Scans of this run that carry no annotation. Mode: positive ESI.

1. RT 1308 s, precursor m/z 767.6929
263.254 55
322.276 122
395.144 64
463.890 110
465.384 491
466.315 692
467.288 814
468.391 741
469.441 166
470.471 149
489.661 39
492.211 101
493.354 177
494.136 47
510.461 71
511.492 54
601.575 30
604.392 174
605.469 596
606.464 999
607.013 47
623.473 209
624.956 204
732.806 87
749.510 35
750.500 360

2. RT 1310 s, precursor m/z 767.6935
199.083 46
264.274 96
440.435 128
463.535 208
464.358 148
465.259 267
466.245 810
467.312 999
468.501 831
469.533 50
470.368 79
485.364 78
492.594 61
493.486 49
495.327 37
509.457 33
511.426 94
552.535 56
577.511 61
578.744 106
580.489 59
601.667 40
604.506 99
605.437 654
606.589 962
623.568 176
750.402 451
750.934 65

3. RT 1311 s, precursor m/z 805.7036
253.182 62
267.052 143
311.220 145
323.042 247
339.405 140
373.182 61
393.324 113
407.496 164
409.364 59
425.406 129
435.455 60
441.324 144
449.727 59
465.391 367
467.553 709
469.554 429
475.315 787
477.320 381
485.519 490
487.228 103
493.564 999
495.556 963
511.454 250
525.776 114
533.494 119
541.231 252
549.369 514
551.409 222
553.591 190
567.433 193
577.727 67
578.718 194
723.503 102
746.318 208
749.597 177
787.704 475

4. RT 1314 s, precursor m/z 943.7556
227.078 42
267.309 38
268.160 37
269.130 64
285.270 38
287.293 36
291.186 36
293.310 85
311.196 367
312.184 124
313.175 220
314.320 70
337.102 52
339.267 38
367.267 200
385.152 58
596.543 65
597.408 454
598.374 610
599.537 70
600.493 66
615.547 38
621.398 333
622.427 465
623.479 304
624.428 419
648.519 45
661.427 163
669.516 42
670.388 89
671.295 52
672.459 82
687.401 159
908.639 105
925.617 69
926.568 999

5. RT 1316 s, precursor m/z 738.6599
439.321 524
465.293 999
577.458 910
721.400 98

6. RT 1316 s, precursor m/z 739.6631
439.274 541
440.275 266
465.351 999
466.365 483
577.403 782
578.404 656
721.471 107
722.441 93

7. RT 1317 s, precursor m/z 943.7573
267.094 76
268.141 64
275.045 33
283.319 40
285.156 53
311.249 264
312.238 135
313.247 363
314.232 116
343.420 40
367.214 423
595.449 35
596.278 135
597.419 517
598.444 830
599.554 111
600.399 77
613.269 39
621.366 278
621.897 65
622.443 388
623.470 350
624.412 475
625.547 40
646.484 39
648.311 42
649.239 34
661.514 366
669.617 85
670.468 103
671.472 79
672.401 98
687.406 494
908.837 89
925.627 98
926.561 999

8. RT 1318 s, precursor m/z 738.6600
439.288 471
465.316 999
577.452 891
721.448 96

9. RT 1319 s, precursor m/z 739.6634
439.340 562
440.312 316
465.315 999
466.334 628
577.459 849
578.451 750
721.401 88
722.402 106

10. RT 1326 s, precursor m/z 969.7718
293.135 99
294.216 35
311.212 102
312.246 37
313.239 163
314.261 59
337.277 53
621.469 79
622.434 67
623.464 961
624.432 999
625.491 36
626.462 38
647.393 53
648.404 73
650.480 35
695.487 74
696.437 101
934.759 54
951.631 76
952.611 496

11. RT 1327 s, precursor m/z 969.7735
269.194 34
293.243 66
294.277 36
311.131 112
312.221 36
313.179 158
314.184 47
621.455 52
622.508 105
623.431 743
624.400 999
626.573 31
647.412 34
648.471 76
695.411 44
696.394 125
951.708 66
952.658 400

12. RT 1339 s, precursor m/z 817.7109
269.256 30
287.202 77
311.153 33
313.286 49
467.351 30
493.266 30
495.357 268
515.399 55
517.327 101
519.353 180
521.386 212
543.400 246
545.374 308
547.417 260
549.421 551
571.375 161
573.396 253
575.417 599
576.431 34
577.454 127
599.453 72
601.419 133
627.401 41
655.459 56
781.535 178
799.508 999
800.522 98

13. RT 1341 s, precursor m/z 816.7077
269.196 49
287.187 80
311.358 35
313.215 57
495.390 348
515.343 67
517.267 109
519.369 147
521.352 209
543.389 294
545.339 312
547.390 251
549.380 812
571.424 163
573.441 243
575.437 701
577.458 198
599.387 82
601.459 101
627.487 51
655.413 55
781.496 169
799.501 999

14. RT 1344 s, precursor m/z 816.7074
269.221 39
287.204 112
313.265 67
495.334 372
515.314 69
517.310 93
519.332 116
521.362 181
543.367 305
545.385 276
547.383 198
549.445 999
571.397 150
573.392 217
575.362 603
577.411 253
599.375 52
601.417 91
627.385 49
655.429 38
781.531 206
799.009 131
799.574 827

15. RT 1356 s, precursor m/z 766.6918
439.317 55
465.338 999
466.380 116
467.338 757
468.351 32
493.358 655
495.384 41
521.360 44
549.410 52
577.411 510
604.436 104
605.452 954
748.510 38
749.414 166

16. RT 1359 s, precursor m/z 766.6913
439.299 45
465.335 986
466.425 73
467.355 791
493.348 673
495.367 39
521.334 40
549.437 40
577.458 470
604.492 52
605.447 999
748.926 51
749.629 146

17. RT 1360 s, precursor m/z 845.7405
545.426 33
547.400 106
548.429 286
571.441 47
573.466 380
574.402 804
576.571 54
577.502 53
578.457 33
599.555 36
600.570 111
810.680 129
828.052 61
828.601 999

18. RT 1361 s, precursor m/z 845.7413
545.283 50
546.341 49
547.442 173
548.401 313
572.424 52
573.472 458
574.443 832
575.527 37
576.398 76
599.457 66
600.453 135
810.557 106
827.613 96
828.566 999

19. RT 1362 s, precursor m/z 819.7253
519.367 120
521.398 356
522.407 42
545.377 209
546.406 38
547.394 999
548.429 146
549.431 65
573.443 446
574.438 74
575.430 191
601.421 104
783.560 70
801.530 390
802.528 83

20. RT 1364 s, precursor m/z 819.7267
519.363 132
521.400 310
522.443 34
545.403 198
546.414 35
547.410 999
548.429 124
549.434 61
573.435 450
574.473 44
575.436 203
601.396 106
783.566 60
801.504 386
802.464 97

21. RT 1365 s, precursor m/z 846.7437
454.059 53
501.329 111
523.155 135
545.290 107
547.627 55
548.296 400
549.526 303
571.453 49
574.610 360
576.251 57
577.692 80
599.519 90
600.699 131
603.826 70
629.637 78
673.059 74
702.449 41
811.415 196
829.362 999

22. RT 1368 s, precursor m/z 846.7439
450.368 50
516.364 47
547.505 167
548.353 41
549.731 114
572.320 72
573.384 105
574.474 186
575.561 408
576.590 36
578.400 66
601.503 114
829.670 999

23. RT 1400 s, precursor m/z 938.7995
241.135 56
262.211 511
339.310 66
514.545 32
590.533 103
610.092 252
610.716 999
612.598 97
920.646 108
921.636 33

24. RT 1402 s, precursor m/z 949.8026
337.362 121
339.403 54
342.312 42
576.493 40
604.524 89
630.595 66
649.633 102
650.417 41
652.670 392
769.087 270
932.245 344
932.791 999

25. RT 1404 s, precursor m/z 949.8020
217.132 446
339.360 372
603.777 571
607.958 243
671.262 509
693.804 999
932.551 991
933.107 720

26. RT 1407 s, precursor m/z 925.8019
575.222 35
576.332 62
577.189 38
577.726 37
578.377 59
597.489 68
602.558 185
603.506 291
604.487 175
605.587 34
624.519 39
625.402 102
626.507 79
627.474 49
628.471 37
645.523 76
651.555 43
652.485 39
669.396 101
890.538 57
908.603 999

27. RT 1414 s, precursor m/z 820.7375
521.396 314
523.409 169
547.396 683
549.394 999
575.409 447
577.437 104
803.470 175

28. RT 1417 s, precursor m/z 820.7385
521.406 314
523.399 184
547.396 669
549.390 999
575.412 469
577.420 80
803.523 188

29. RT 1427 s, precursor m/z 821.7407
521.372 271
523.434 213
547.388 661
548.355 52
549.391 999
550.412 49
575.430 461
577.460 101
803.487 167

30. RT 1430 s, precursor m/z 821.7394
521.386 296
523.412 231
547.437 695
548.523 46
549.437 999
550.434 63
575.373 472
576.353 31
577.462 102
803.453 167

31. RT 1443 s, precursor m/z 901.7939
573.438 59
576.656 54
597.694 36
601.692 282
602.433 113
603.415 57
604.438 99
619.217 67
623.380 57
627.609 30
645.400 134
866.592 140
884.625 999

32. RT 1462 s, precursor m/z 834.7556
535.347 385
537.404 266
547.573 53
549.385 515
561.324 999
563.384 841
575.453 708
577.514 143
589.367 233
799.459 34
817.538 385

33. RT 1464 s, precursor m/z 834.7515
535.369 600
536.938 38
537.539 310
547.263 35
549.439 437
561.446 919
563.451 999
575.384 836
577.461 161
589.562 244
603.419 73
799.715 38
817.466 466

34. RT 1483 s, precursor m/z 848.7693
549.382 652
551.399 130
575.407 999
577.438 728
603.431 89
831.519 170

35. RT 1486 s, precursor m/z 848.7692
549.397 706
551.444 165
575.444 999
577.467 700
603.413 111
831.557 179

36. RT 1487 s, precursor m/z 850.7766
338.960 36
351.361 52
494.561 58
549.399 177
550.293 160
551.368 857
553.478 125
564.670 39
574.980 36
575.632 235
576.319 392
577.469 999
578.547 351
579.469 413
604.559 165
815.869 58
833.403 269

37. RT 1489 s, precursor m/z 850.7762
549.365 43
550.436 573
551.403 351
552.396 53
553.566 94
575.565 145
576.560 895
577.450 999
578.433 568
579.454 536
603.511 50
604.490 57
605.589 67
815.743 53
833.029 50
833.679 281

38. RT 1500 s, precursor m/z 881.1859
552.501 50
575.538 35
576.432 188
578.459 71
596.773 32
597.473 424
598.446 999
599.541 181
600.501 442
602.324 190
604.295 44
623.442 264
624.426 903
625.554 125
626.164 128
626.671 135

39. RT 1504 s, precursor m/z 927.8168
578.542 66
579.627 31
602.497 33
603.526 54
604.560 66
627.449 80
628.430 187
654.661 50
892.750 100
910.656 999

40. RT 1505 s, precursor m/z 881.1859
525.313 38
575.501 91
576.515 212
578.523 126
597.432 455
598.427 999
599.383 176
600.453 434
601.294 34
602.221 34
603.503 76
604.417 36
623.544 191
624.412 868
625.499 36
626.598 418

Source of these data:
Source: Mus musculus
MS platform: LTQ-FT Thermo Scientific
Genotype: wild type
Method: phospholipid positive mode LC-MS, FT-ICR
Treatment: fed high-fat diet
Material: hepatocyte lipid droplets
Project: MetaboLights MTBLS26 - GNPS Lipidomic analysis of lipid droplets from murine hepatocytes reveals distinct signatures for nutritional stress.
